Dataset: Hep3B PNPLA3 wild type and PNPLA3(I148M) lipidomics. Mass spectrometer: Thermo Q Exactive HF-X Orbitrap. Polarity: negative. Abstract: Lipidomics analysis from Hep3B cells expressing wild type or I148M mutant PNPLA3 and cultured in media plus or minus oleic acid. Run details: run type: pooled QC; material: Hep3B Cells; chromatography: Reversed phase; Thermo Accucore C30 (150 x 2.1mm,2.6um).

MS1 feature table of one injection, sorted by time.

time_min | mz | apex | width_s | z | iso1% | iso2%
0.70 | 210.8836 | 9.5e4 | 30 | - | - | -
0.70 | 224.8032 | 4.1e4 | 32 | - | - | -
0.72 | 212.8814 | 6.8e4 | 26 | - | - | -
0.80 | 222.9779 | 2.6e5 | 6 | - | - | -
0.80 | 221.9815 | 6.2e4 | 7 | - | - | -
0.83 | 217.8652 | 3.6e5 | 5 | - | - | -
0.83 | 229.9202 | 6.9e4 | 3 | - | - | -
0.86 | 238.9313 | 2.2e5 | 4 | - | - | -
0.86 | 306.9190 | 2.0e5 | 4 | - | - | -
0.86 | 374.9065 | 1.1e5 | 5 | - | - | -
0.86 | 267.0736 | 8.8e4 | 11 | 1 | 17 | -
0.86 | 217.9760 | 7.5e4 | 5 | - | - | -
0.86 | 308.9160 | 6.3e4 | 5 | - | - | -
0.86 | 296.8902 | 6.0e4 | 4 | - | - | -
0.86 | 240.9285 | 6.0e4 | 3 | - | - | -
0.86 | 243.0618 | 5.2e4 | 10 | - | - | -
0.88 | 328.9794 | 3.9e5 | 5 | 1 | 15 | 9
0.88 | 384.9353 | 2.6e5 | 5 | - | - | -
0.88 | 302.1010 | 2.5e5 | 7 | 1 | 11 | -
0.88 | 226.9657 | 1.8e5 | 5 | 1 | 9 | 14
0.88 | 452.9226 | 1.5e5 | 7 | - | - | -
0.88 | 369.0437 | 1.4e5 | 7 | 1 | 21 | -
0.88 | 214.0481 | 1.3e5 | 6 | - | - | -
0.88 | 242.0796 | 1.2e5 | 7 | - | - | -
0.88 | 520.9101 | 1.1e5 | 8 | - | - | -
0.88 | 312.0949 | 8.8e4 | 12 | 1 | 17 | -
0.88 | 231.9917 | 8.7e4 | 5 | - | - | -
0.88 | 294.9533 | 7.4e4 | 5 | - | - | -
0.88 | 298.9429 | 7.4e4 | 5 | - | - | -
0.88 | 225.0165 | 7.2e4 | 11 | - | - | -
0.88 | 202.9285 | 7.1e4 | 4 | - | - | -
0.88 | 442.8939 | 6.8e4 | 8 | - | - | -
0.88 | 510.8812 | 6.6e4 | 5 | - | - | -
0.88 | 264.9344 | 5.0e4 | 4 | - | - | -
0.88 | 578.8686 | 4.9e4 | 7 | - | - | -
0.88 | 646.8565 | 4.2e4 | 7 | - | - | -
0.88 | 213.0150 | 4.1e4 | 5 | - | - | -
0.89 | 588.8974 | 8.9e4 | 7 | - | - | -
0.89 | 220.8770 | 5.3e4 | 13 | - | - | -
0.89 | 656.8851 | 5.0e4 | 8 | - | - | -
0.89 | 218.1029 | 4.5e4 | 7 | - | - | -
0.89 | 724.8731 | 4.1e4 | 6 | - | - | -
0.91 | 259.0975 | 1.9e5 | 7 | 1 | 18 | -
0.91 | 248.9020 | 1.3e5 | 10 | - | - | -
0.91 | 289.1082 | 7.0e4 | 12 | 1 | 25 | -
0.91 | 395.1498 | 4.9e4 | 7 | - | - | -
0.91 | 216.8792 | 4.3e4 | 12 | - | - | -
0.92 | 251.0960 | 1.7e5 | 6 | 1 | 14 | -
0.92 | 242.9433 | 1.7e5 | 14 | - | - | -
0.92 | 214.1443 | 1.3e5 | 7 | 1 | 12 | -
0.92 | 307.0569 | 4.2e4 | 6 | - | - | -
0.92 | 209.0851 | 4.0e4 | 7 | - | - | -
0.94 | 365.1395 | 9.5e4 | 7 | 1 | 22 | -
0.94 | 238.0718 | 9.2e4 | 6 | - | - | -
0.94 | 222.8778 | 8.5e4 | 9 | - | - | -
0.94 | 257.0818 | 7.8e4 | 8 | - | - | -
0.94 | 293.0044 | 7.7e4 | 7 | - | - | -
0.94 | 457.1658 | 7.0e4 | 6 | 1 | 45 | -
0.94 | 239.0923 | 6.2e4 | 6 | - | - | -
0.94 | 219.8783 | 5.7e4 | 8 | - | - | -
0.94 | 471.1817 | 5.3e4 | 7 | - | - | -
0.94 | 267.1238 | 5.2e4 | 6 | - | - | -
0.94 | 226.0353 | 4.0e4 | 6 | - | - | -
0.95 | 447.1343 | 3.7e5 | 7 | 1 | 24 | 10
0.95 | 623.2439 | 2.9e5 | 8 | 1 | 53 | 11
0.95 | 351.1238 | 2.4e5 | 6 | 1 | 24 | -
0.95 | 333.1131 | 2.1e5 | 8 | 1 | 24 | -
0.95 | 335.1289 | 1.8e5 | 7 | 1 | 22 | -
0.95 | 729.2861 | 1.5e5 | 7 | 1 | 46 | 16
0.95 | 229.0867 | 1.3e5 | 8 | 1 | 13 | 10
0.95 | 228.1602 | 1.1e5 | 8 | - | - | -
0.95 | 211.0760 | 1.1e5 | 5 | 1 | 15 | 17
0.95 | 341.0980 | 9.7e4 | 7 | - | - | -
0.95 | 543.0730 | 8.0e4 | 8 | 1 | 36 | -
0.95 | 441.1713 | 7.4e4 | 8 | 1 | 33 | -
0.95 | 322.1658 | 5.6e4 | 4 | - | - | -
0.95 | 255.1236 | 5.5e4 | 8 | - | - | -
0.95 | 252.1365 | 5.2e4 | 8 | - | - | -
0.95 | 257.1394 | 5.0e4 | 9 | - | - | -
0.95 | 395.1687 | 4.0e4 | 8 | - | - | -
0.97 | 271.0613 | 3.0e5 | 8 | 1 | 20 | -
0.97 | 525.1529 | 2.3e5 | 10 | 1 | 37 | -
0.97 | 211.0971 | 1.4e5 | 8 | 1 | 19 | -
0.97 | 439.1563 | 1.0e5 | 9 | 1 | 30 | -
0.97 | 631.1947 | 8.4e4 | 12 | 1 | 41 | -
0.97 | 835.3282 | 6.3e4 | 8 | 1 | 72 | -
0.97 | 922.4803 | 5.9e4 | 9 | 1 | 55 | -
0.97 | 334.1449 | 5.6e4 | 9 | 1 | 36 | -
0.97 | 214.5234 | 5.2e4 | 13 | - | - | -
0.97 | 269.1395 | 4.6e4 | 11 | - | - | -
0.97 | 941.3705 | 4.0e4 | 7 | 1 | 60 | -
0.98 | 419.1111 | 3.5e5 | 9 | 1 | 22 | -
0.98 | 318.1345 | 3.3e5 | 5 | 1 | 19 | -
0.98 | 206.1545 | 1.6e5 | 8 | 1 | 20 | -
0.98 | 325.1659 | 7.0e4 | 9 | - | - | -
0.98 | 435.1727 | 6.9e4 | 7 | - | - | -
0.98 | 241.1442 | 6.8e4 | 14 | - | - | -
0.98 | 473.1814 | 5.2e4 | 7 | - | - | -
0.98 | 363.1239 | 4.2e4 | 11 | - | - | -
1.00 | 285.0768 | 2.9e5 | 8 | 1 | 24 | -
1.00 | 323.1500 | 4.6e4 | 13 | - | - | -
1.00 | 383.2074 | 4.5e4 | 6 | - | - | -
1.00 | 329.2333 | 4.5e4 | 9 | - | - | -
1.01 | 297.1705 | 9.5e4 | 9 | - | - | -
1.01 | 227.1286 | 8.0e4 | 10 | - | - | -
1.01 | 679.1356 | 4.4e4 | 13 | - | - | -
1.03 | 295.1549 | 1.6e5 | 9 | 1 | 19 | -
1.03 | 359.1324 | 1.1e5 | 9 | - | - | -
1.03 | 491.1920 | 9.1e4 | 10 | 1 | 27 | -
1.03 | 229.1442 | 4.6e4 | 12 | - | - | -
1.03 | 743.1483 | 4.0e4 | 15 | - | - | -
1.05 | 505.0487 | 7.0e4 | 8 | 1 | 33 | -
1.05 | 258.0771 | 5.9e4 | 7 | - | - | -
1.05 | 213.0553 | 4.6e4 | 14 | - | - | -
1.05 | 214.5198 | 4.6e4 | 13 | - | - | -
1.06 | 251.1651 | 4.9e4 | 9 | - | - | -
1.06 | 429.0507 | 4.3e4 | 7 | - | - | -
1.08 | 433.1402 | 3.4e5 | 6 | 1 | 25 | 6
1.08 | 253.1445 | 1.2e5 | 10 | 1 | 25 | -
1.08 | 209.1543 | 9.8e4 | 9 | 1 | 14 | -
1.08 | 424.1668 | 4.5e4 | 9 | - | - | -
1.09 | 255.0661 | 2.7e5 | 8 | 1 | 19 | -
1.11 | 325.1039 | 2.1e5 | 9 | 1 | 16 | -
1.11 | 224.8031 | 7.2e4 | 15 | - | - | -
1.11 | 401.1793 | 7.1e4 | 6 | - | - | -
1.11 | 281.1758 | 4.4e4 | 11 | - | - | -
1.12 | 210.8836 | 2.8e5 | 12 | - | - | -
1.12 | 423.1635 | 2.1e5 | 8 | - | - | -
1.12 | 207.1386 | 1.3e5 | 8 | 1 | 19 | -
1.12 | 271.0159 | 1.3e5 | 14 | - | - | -
1.12 | 223.1336 | 1.2e5 | 10 | - | - | -
1.12 | 307.1550 | 1.1e5 | 11 | 1 | 26 | 19
1.12 | 221.1543 | 7.8e4 | 9 | 1 | 19 | -
1.12 | 311.1856 | 6.2e4 | 12 | - | - | -
1.12 | 376.0675 | 5.8e4 | 20 | - | - | -
1.12 | 243.1599 | 5.0e4 | 18 | - | - | -
1.12 | 214.8788 | 4.5e4 | 10 | - | - | -
1.12 | 233.8900 | 4.4e4 | 13 | - | - | -
1.14 | 212.8814 | 1.8e5 | 11 | - | - | -
1.14 | 407.1686 | 9.7e4 | 9 | 1 | 21 | -
1.14 | 211.1335 | 7.9e4 | 10 | 1 | 17 | -
1.14 | 237.0878 | 5.4e4 | 9 | - | - | -
1.14 | 327.0872 | 5.0e4 | 8 | - | - | -
1.14 | 235.1700 | 4.8e4 | 9 | - | - | -
1.14 | 226.8008 | 4.3e4 | 13 | - | - | -
1.15 | 236.1051 | 1.1e5 | 8 | 1 | 14 | -
1.15 | 499.1716 | 4.6e4 | 10 | - | - | -
1.15 | 269.0819 | 4.4e4 | 8 | - | - | -
1.15 | 401.0824 | 4.4e4 | 13 | - | - | -
1.17 | 239.0670 | 8.9e4 | 5 | - | - | -
1.17 | 220.1465 | 5.2e4 | 7 | - | - | -
1.17 | 579.0673 | 4.6e4 | 10 | 1 | 54 | -
1.18 | 236.1415 | 2.6e5 | 7 | 1 | 15 | -
1.18 | 322.1658 | 8.1e4 | 12 | - | - | -
1.20 | 239.1286 | 3.6e5 | 9 | 1 | 14 | -
1.20 | 356.0751 | 1.2e5 | 8 | 1 | 20 | -
1.20 | 215.1285 | 4.8e4 | 24 | - | - | -
1.21 | 387.1561 | 9.8e4 | 7 | - | - | -
1.21 | 210.0767 | 9.8e4 | 8 | - | - | -
1.23 | 387.2864 | 1.6e5 | 8 | 1 | 23 | -
1.23 | 308.0751 | 1.6e5 | 8 | 1 | 16 | -
1.23 | 291.1602 | 5.3e4 | 21 | - | - | -
1.29 | 278.1398 | 4.7e4 | 14 | - | - | -
1.31 | 293.1395 | 8.6e4 | 11 | 1 | 20 | -
1.31 | 208.0974 | 5.8e4 | 9 | 1 | 17 | -
1.32 | 465.2856 | 7.0e4 | 16 | 1 | 30 | -
1.34 | 353.2003 | 2.4e5 | 9 | 1 | 18 | 5
1.36 | 433.1404 | 2.4e5 | 6 | - | - | -
1.36 | 295.1298 | 8.9e4 | 12 | - | - | -
1.36 | 502.1484 | 7.6e4 | 12 | - | - | -
1.39 | 397.2264 | 1.2e5 | 9 | 1 | 19 | -
1.42 | 388.1555 | 1.6e5 | 12 | 1 | 28 | -
1.42 | 280.1554 | 7.3e4 | 10 | 1 | 20 | -
1.48 | 233.1544 | 1.5e5 | 9 | 1 | 15 | -
1.48 | 315.2539 | 6.4e4 | 18 | 1 | 19 | -
1.53 | 586.3149 | 4.0e4 | 9 | 1 | 34 | -
1.56 | 498.2626 | 7.8e4 | 7 | 1 | 27 | -
1.56 | 313.1644 | 5.6e4 | 8 | 1 | 25 | -
1.56 | 619.2892 | 5.2e4 | 6 | 1 | 29 | -
1.56 | 481.2573 | 4.9e4 | 7 | 1 | 22 | -
1.59 | 346.1448 | 4.7e4 | 10 | 1 | 30 | -
1.61 | 481.3647 | 3.9e4 | 7 | 1 | 36 | -
1.62 | 353.2004 | 3.5e5 | 6 | 1 | 17 | 5
1.62 | 221.1544 | 6.4e4 | 9 | - | - | -
1.62 | 415.3177 | 5.2e4 | 10 | 1 | 25 | -
1.67 | 249.1494 | 3.2e5 | 11 | 1 | 15 | -
1.70 | 397.2264 | 1.9e5 | 6 | 1 | 19 | -
1.70 | 433.1807 | 4.7e4 | 14 | 1 | 36 | -
1.73 | 512.2994 | 2.2e5 | 9 | 1 | 30 | 6
1.75 | 391.2855 | 1.2e5 | 8 | 1 | 22 | -
1.75 | 441.2527 | 1.0e5 | 7 | 1 | 20 | -
1.76 | 339.1998 | 2.1e5 | 23 | - | - | -
1.76 | 424.2470 | 6.7e4 | 7 | 1 | 18 | -
1.76 | 612.3308 | 6.2e4 | 12 | 1 | 44 | 11
1.76 | 485.2789 | 6.0e4 | 7 | 1 | 28 | -
1.81 | 524.2783 | 3.2e5 | 7 | 1 | 27 | 5
1.83 | 250.1447 | 3.8e5 | 10 | 1 | 17 | -
1.86 | 588.3308 | 1.3e5 | 14 | 1 | 34 | 9
1.88 | 478.2940 | 5.1e4 | 11 | 1 | 25 | -
1.89 | 450.2626 | 1.6e5 | 9 | 1 | 23 | -
1.91 | 564.3306 | 8.3e4 | 18 | - | - | -
1.94 | 552.2734 | 8.8e4 | 7 | 1 | 24 | -
1.95 | 476.2781 | 6.6e4 | 7 | 1 | 24 | -
1.95 | 471.2670 | 4.6e4 | 6 | 1 | 28 | -
2.00 | 387.1562 | 2.2e5 | 7 | 1 | 21 | -
2.05 | 528.2731 | 8.2e4 | 6 | 1 | 30 | -
2.06 | 483.2729 | 1.5e5 | 7 | 1 | 24 | 5
2.09 | 526.3150 | 1.6e5 | 9 | 1 | 23 | 4
2.11 | 438.2627 | 4.0e4 | 6 | - | - | -
2.13 | 337.2055 | 1.8e5 | 7 | 1 | 17 | -
2.14 | 264.1605 | 2.2e5 | 18 | - | - | -
2.14 | 378.1534 | 5.6e4 | 17 | 1 | 27 | -
2.16 | 340.2032 | 4.8e4 | 19 | - | - | -
2.17 | 597.3051 | 4.6e4 | 6 | 1 | 28 | -
2.24 | 552.3308 | 6.1e4 | 10 | 1 | 28 | -
2.24 | 451.1256 | 4.3e4 | 7 | 1 | 30 | -
2.27 | 464.2779 | 4.7e4 | 7 | - | - | -
2.33 | 590.3464 | 4.4e4 | 18 | 1 | 40 | -
2.35 | 381.2317 | 1.2e5 | 6 | 1 | 19 | -
2.42 | 699.3809 | 5.6e4 | 7 | 1 | 41 | -
2.44 | 495.1884 | 1.7e5 | 5 | 1 | 28 | -
2.45 | 473.2825 | 2.7e5 | 7 | 1 | 32 | -
2.45 | 210.9687 | 6.3e4 | 117 | - | - | -
2.47 | 425.2580 | 9.2e4 | 5 | 1 | 22 | -
2.50 | 314.1122 | 8.7e4 | 174 | - | - | -
2.50 | 278.1761 | 4.7e4 | 13 | - | - | -
2.53 | 670.2890 | 5.6e4 | 9 | - | - | -
2.55 | 608.3180 | 2.4e5 | 9 | 1 | 34 | -
2.55 | 540.5630 | 5.7e4 | 6 | - | - | -
2.55 | 1035.6621 | 5.3e4 | 6 | - | - | -
2.55 | 348.9539 | 5.1e4 | 25 | - | - | -
2.55 | 302.8297 | 4.4e4 | 23 | - | - | -
2.56 | 676.3058 | 5.7e4 | 11 | - | - | -
2.56 | 486.9965 | 5.5e4 | 24 | - | - | -
2.56 | 744.2933 | 4.6e4 | 6 | - | - | -
2.56 | 301.0999 | 4.0e4 | 40 | - | - | -
2.58 | 264.9342 | 4.9e4 | 20 | - | - | -
2.59 | 299.9189 | 1.8e5 | 19 | - | - | -
2.59 | 520.2652 | 1.4e5 | 6 | - | - | -
2.59 | 255.2329 | 8.2e4 | 14 | - | - | -
2.61 | 249.9635 | 1.4e5 | 26 | - | - | -
2.61 | 321.2104 | 1.3e5 | 5 | - | - | -
2.61 | 407.1687 | 4.6e4 | 16 | - | - | -
2.62 | 242.9944 | 6.7e4 | 5 | - | - | -
2.62 | 368.9614 | 4.8e4 | 25 | - | - | -
2.64 | 515.2625 | 1.2e5 | 12 | 1 | 28 | -
2.64 | 447.2750 | 8.2e4 | 10 | - | - | -
2.65 | 212.9787 | 2.9e5 | 24 | - | - | -
2.65 | 401.0824 | 4.8e4 | 29 | - | - | -
2.65 | 227.9815 | 4.4e4 | 15 | - | - | -
2.67 | 515.3751 | 6.6e4 | 9 | - | - | -
2.67 | 256.9549 | 6.4e4 | 21 | - | - | -
2.67 | 373.2594 | 4.9e4 | 7 | - | - | -
2.68 | 441.2467 | 9.5e4 | 13 | - | - | -
2.68 | 275.0762 | 8.6e4 | 35 | - | - | -
2.68 | 709.3651 | 6.9e4 | 12 | - | - | -
2.68 | 703.3485 | 5.4e4 | 8 | - | - | -
2.68 | 573.1468 | 4.1e4 | 6 | - | - | -
2.70 | 641.3776 | 2.6e5 | 11 | 1 | 36 | -
2.70 | 1101.7818 | 6.6e4 | 5 | - | - | -
2.70 | 573.6437 | 6.0e4 | 8 | - | - | -
2.70 | 207.0882 | 4.8e4 | 19 | - | - | -
2.71 | 506.3248 | 3.2e5 | 12 | 1 | 30 | -
2.71 | 232.9862 | 2.3e5 | 24 | - | - | -
2.71 | 271.0159 | 2.2e5 | 28 | - | - | -
2.71 | 384.9351 | 9.5e4 | 25 | - | - | -
2.71 | 777.3518 | 4.3e4 | 6 | - | - | -
2.73 | 553.3251 | 1.2e5 | 7 | 1 | 27 | -
2.73 | 214.5153 | 1.1e5 | 10 | - | - | -
2.73 | 512.3627 | 7.9e4 | 10 | - | - | -
2.73 | 288.2927 | 7.8e4 | 10 | - | - | -
2.73 | 634.3336 | 6.6e4 | 14 | - | - | -
2.73 | 344.9789 | 4.8e4 | 20 | - | - | -
2.73 | 359.0707 | 4.5e4 | 23 | - | - | -
2.73 | 621.3125 | 4.3e4 | 6 | - | - | -
2.73 | 297.0591 | 4.3e4 | 104 | - | - | -
2.74 | 387.1029 | 4.5e4 | 24 | - | - | -
2.76 | 1006.6865 | 4.5e4 | 6 | - | - | -
2.78 | 546.2813 | 9.5e4 | 6 | - | - | -
2.78 | 281.2486 | 5.3e4 | 12 | - | - | -
2.78 | 430.0686 | 4.2e4 | 21 | - | - | -
2.82 | 491.2624 | 1.6e5 | 13 | 1 | 33 | -
2.82 | 423.2751 | 7.0e4 | 12 | - | - | -
2.90 | 681.2969 | 4.6e4 | 6 | - | - | -
2.92 | 301.2173 | 4.8e4 | 11 | 1 | 25 | -
2.94 | 387.1562 | 1.3e5 | 10 | 1 | 23 | 5
2.94 | 339.2327 | 4.2e4 | 11 | - | - | -
3.02 | 524.3357 | 1.3e5 | 13 | 1 | 31 | -
3.08 | 436.2832 | 1.2e5 | 8 | 1 | 25 | -
3.09 | 599.3204 | 2.2e5 | 6 | 1 | 33 | 8
3.13 | 526.3516 | 1.1e5 | 13 | 1 | 27 | 5
3.13 | 511.3041 | 4.8e4 | 9 | 1 | 35 | -
3.16 | 438.2992 | 4.6e4 | 7 | 1 | 28 | -
3.19 | 494.3255 | 4.7e4 | 12 | 1 | 33 | -
3.22 | 451.3065 | 1.8e5 | 7 | 1 | 27 | 4
3.22 | 271.2280 | 1.2e5 | 7 | 1 | 18 | -
3.24 | 466.2938 | 2.4e5 | 7 | 1 | 27 | 5
3.24 | 462.2992 | 4.1e4 | 8 | 1 | 25 | -
3.28 | 580.3622 | 4.8e4 | 13 | 1 | 37 | -
3.45 | 327.2329 | 1.8e5 | 11 | 1 | 23 | -
3.49 | 297.2434 | 5.6e4 | 13 | - | - | -
3.64 | 368.9614 | 6.1e4 | 33 | - | - | -
3.65 | 384.9352 | 2.0e5 | 31 | 1 | 8 | -
3.65 | 253.2171 | 7.8e4 | 12 | 1 | 17 | -
3.67 | 353.1428 | 5.1e4 | 11 | 1 | 23 | -
3.75 | 303.2329 | 1.7e5 | 11 | 1 | 22 | -
3.78 | 443.2625 | 7.1e4 | 13 | 1 | 20 | -
3.79 | 694.4302 | 1.3e5 | 22 | - | - | -
3.79 | 375.2752 | 5.3e4 | 6 | 1 | 24 | -
3.84 | 575.1087 | 2.9e5 | 7 | 1 | 39 | 28
3.84 | 507.1213 | 1.7e5 | 7 | 1 | 43 | 23
3.84 | 461.1160 | 1.4e5 | 7 | 1 | 40 | 25
3.86 | 695.4340 | 4.9e4 | 19 | - | - | -
3.87 | 228.9053 | 4.6e4 | 7 | - | - | -
3.89 | 271.0159 | 2.1e5 | 43 | - | - | -
3.89 | 720.4460 | 9.0e4 | 20 | 1 | 54 | -
3.92 | 497.2908 | 1.5e5 | 8 | 1 | 32 | -
3.92 | 348.9540 | 5.7e4 | 33 | - | - | -
3.92 | 407.1686 | 4.4e4 | 17 | - | - | -
3.93 | 611.2837 | 1.1e5 | 6 | 1 | 36 | -
3.93 | 568.1172 | 5.0e4 | 12 | 2 | 93 | -
3.95 | 632.3933 | 5.1e4 | 20 | - | - | -
3.95 | 840.3106 | 4.7e4 | 14 | - | - | -
3.96 | 636.3494 | 2.9e5 | 12 | 1 | 41 | 7
3.96 | 1091.7257 | 6.0e4 | 10 | 1 | 75 | -
3.96 | 387.1030 | 4.9e4 | 8 | - | - | -
3.96 | 250.9643 | 4.4e4 | 19 | - | - | -
3.98 | 704.3369 | 8.2e4 | 13 | - | - | -
3.98 | 772.3244 | 5.3e4 | 13 | - | - | -
3.98 | 698.3198 | 5.1e4 | 14 | - | - | -
3.98 | 834.2943 | 4.9e4 | 12 | - | - | -
3.98 | 203.0596 | 4.7e4 | 13 | - | - | -
3.98 | 902.2810 | 4.5e4 | 7 | - | - | -
3.98 | 280.0550 | 4.0e4 | 8 | - | - | -
3.98 | 568.6037 | 4.0e4 | 13 | - | - | -
3.99 | 293.1758 | 1.6e5 | 12 | 1 | 22 | -
3.99 | 329.2483 | 7.0e4 | 8 | - | - | -
4.01 | 212.9787 | 3.8e5 | 30 | - | - | -
4.01 | 232.9863 | 3.6e5 | 30 | 1 | 6 | -
4.01 | 473.2823 | 7.3e4 | 7 | - | - | -
4.01 | 264.9343 | 7.0e4 | 30 | - | - | -
4.01 | 207.0882 | 6.8e4 | 7 | - | - | -
4.01 | 344.9789 | 5.5e4 | 33 | - | - | -
4.01 | 513.2853 | 5.0e4 | 14 | - | - | -
4.01 | 231.9854 | 5.0e4 | 18 | - | - | -
4.01 | 243.1599 | 4.0e4 | 17 | - | - | -
4.02 | 548.2967 | 2.5e5 | 7 | 1 | 27 | -
4.02 | 391.2621 | 8.6e4 | 9 | - | - | -
4.02 | 429.2826 | 8.2e4 | 6 | - | - | -
4.02 | 283.2643 | 8.2e4 | 11 | - | - | -
4.02 | 455.2819 | 8.1e4 | 9 | - | - | -
4.02 | 1003.6733 | 6.9e4 | 7 | 1 | 59 | -
4.02 | 616.2841 | 6.7e4 | 6 | - | - | -
4.02 | 279.2329 | 6.0e4 | 9 | - | - | -
4.02 | 610.2674 | 5.9e4 | 6 | - | - | -
4.02 | 280.9830 | 4.8e4 | 24 | - | - | -
4.02 | 265.1477 | 4.2e4 | 15 | - | - | -
4.04 | 214.5152 | 8.9e4 | 15 | - | - | -
4.04 | 262.0747 | 4.7e4 | 17 | - | - | -
4.07 | 299.9188 | 9.2e4 | 8 | - | - | -
4.08 | 534.3562 | 3.9e4 | 8 | - | - | -
4.12 | 398.2336 | 5.7e4 | 14 | - | - | -
4.12 | 210.9687 | 5.6e4 | 63 | - | - | -
4.29 | 828.4058 | 5.5e4 | 8 | 1 | 52 | -
4.50 | 396.2179 | 1.2e5 | 13 | 1 | 26 | -
4.50 | 510.2109 | 9.0e4 | 9 | 1 | 35 | -
4.63 | 441.2030 | 2.5e5 | 14 | 1 | 29 | 5
4.71 | 552.3673 | 6.1e4 | 17 | 1 | 31 | -
4.75 | 464.3145 | 2.3e5 | 10 | 1 | 21 | -
4.86 | 723.1468 | 5.3e4 | 7 | 1 | 65 | 30
4.88 | 554.3828 | 7.2e4 | 14 | 1 | 35 | -
4.91 | 466.3305 | 5.3e4 | 9 | 1 | 28 | -
4.92 | 582.3778 | 1.3e5 | 15 | 1 | 37 | 8
4.92 | 299.2592 | 6.6e4 | 8 | 1 | 22 | -
4.97 | 494.3253 | 6.7e4 | 8 | 1 | 21 | -
4.99 | 222.8779 | 4.0e4 | 70 | - | - | -
5.13 | 635.4165 | 9.4e4 | 7 | 1 | 34 | -
5.22 | 400.1556 | 4.7e4 | 11 | - | - | -
5.23 | 355.1583 | 9.9e4 | 14 | - | - | -
5.25 | 255.2328 | 2.3e5 | 7 | 1 | 18 | -
5.25 | 371.1531 | 5.6e4 | 6 | - | - | -
5.31 | 445.0844 | 7.3e4 | 5 | - | - | -
5.31 | 242.9944 | 6.4e4 | 14 | - | - | -
5.31 | 239.0922 | 5.6e4 | 16 | - | - | -
5.31 | 265.1479 | 4.5e4 | 17 | - | - | -
5.31 | 214.5120 | 4.2e4 | 14 | - | - | -
5.31 | 759.5913 | 4.1e4 | 22 | - | - | -
5.31 | 628.8747 | 4.0e4 | 9 | - | - | -
5.32 | 795.6357 | 1.5e5 | 18 | - | - | -
5.32 | 340.2030 | 4.0e4 | 19 | - | - | -
5.33 | 221.1544 | 7.7e4 | 15 | - | - | -
5.33 | 521.0828 | 7.1e4 | 6 | 1 | 42 | -
5.33 | 333.0953 | 4.3e4 | 18 | - | - | -
5.35 | 212.9788 | 3.1e5 | 42 | - | - | -
5.35 | 811.5824 | 2.3e5 | 19 | 1 | 44 | -
5.35 | 520.9098 | 1.1e5 | 21 | - | - | -
5.35 | 207.0883 | 7.7e4 | 20 | - | - | -
5.35 | 203.0597 | 5.1e4 | 28 | - | - | -
5.35 | 841.6240 | 4.9e4 | 16 | - | - | -
5.35 | 534.8872 | 4.2e4 | 15 | - | - | -
